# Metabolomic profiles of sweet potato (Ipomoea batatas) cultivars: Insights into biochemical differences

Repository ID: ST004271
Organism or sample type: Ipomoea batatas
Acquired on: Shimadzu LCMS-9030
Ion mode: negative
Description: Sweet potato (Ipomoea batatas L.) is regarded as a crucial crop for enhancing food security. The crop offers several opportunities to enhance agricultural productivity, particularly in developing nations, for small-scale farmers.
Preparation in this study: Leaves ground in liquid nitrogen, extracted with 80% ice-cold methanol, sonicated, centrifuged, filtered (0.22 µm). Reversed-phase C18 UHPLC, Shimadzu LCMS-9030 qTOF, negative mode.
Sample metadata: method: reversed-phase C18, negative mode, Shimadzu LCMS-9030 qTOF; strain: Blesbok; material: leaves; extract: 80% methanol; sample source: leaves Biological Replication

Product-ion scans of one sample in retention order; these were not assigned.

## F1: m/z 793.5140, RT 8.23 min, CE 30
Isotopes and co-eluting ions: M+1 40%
793.5146 / 100

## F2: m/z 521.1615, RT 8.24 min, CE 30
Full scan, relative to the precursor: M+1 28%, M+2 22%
250.9402 / 84; 194.9149 / 88; 193.9080 / 79; 178.9189 / 34; 178.8834 / 47; 164.9048 / 100; 116.9277 / 35

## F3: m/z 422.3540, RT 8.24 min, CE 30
254.2229 / 9; 253.2187 / 4; 186.0255 / 26; 185.0922 / 4; 185.0224 / 100; 168.0143 / 6; 167.0120 / 16; 152.9952 / 7; 111.9877 / 5; 110.9852 / 45

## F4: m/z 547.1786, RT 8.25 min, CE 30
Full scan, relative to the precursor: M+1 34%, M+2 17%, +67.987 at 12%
379.2863 / 100; 347.2597 / 19; 193.9085 / 31; 164.9055 / 26

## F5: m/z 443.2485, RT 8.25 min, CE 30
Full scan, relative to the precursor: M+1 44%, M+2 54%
427.2186 / 28; 359.1527 / 100

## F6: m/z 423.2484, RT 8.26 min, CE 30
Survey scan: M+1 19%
255.2332 / 100; 187.0263 / 6; 186.0252 / 4; 185.0223 / 8; 110.9856 / 4

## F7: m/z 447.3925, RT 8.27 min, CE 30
279.2331 / 100; 167.0115 / 6

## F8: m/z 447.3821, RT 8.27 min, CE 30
279.3422 / 4; 279.2332 / 100; 167.0114 / 6

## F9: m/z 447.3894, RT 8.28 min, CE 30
279.2332 / 100; 167.0112 / 7

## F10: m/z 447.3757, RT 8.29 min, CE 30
279.3373 / 6; 279.2330 / 100; 167.0106 / 6

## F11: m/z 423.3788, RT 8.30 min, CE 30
255.2330 / 100

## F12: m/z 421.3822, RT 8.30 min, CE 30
253.2174 / 8; 185.0220 / 100; 167.0112 / 16; 152.9959 / 7; 110.9851 / 36
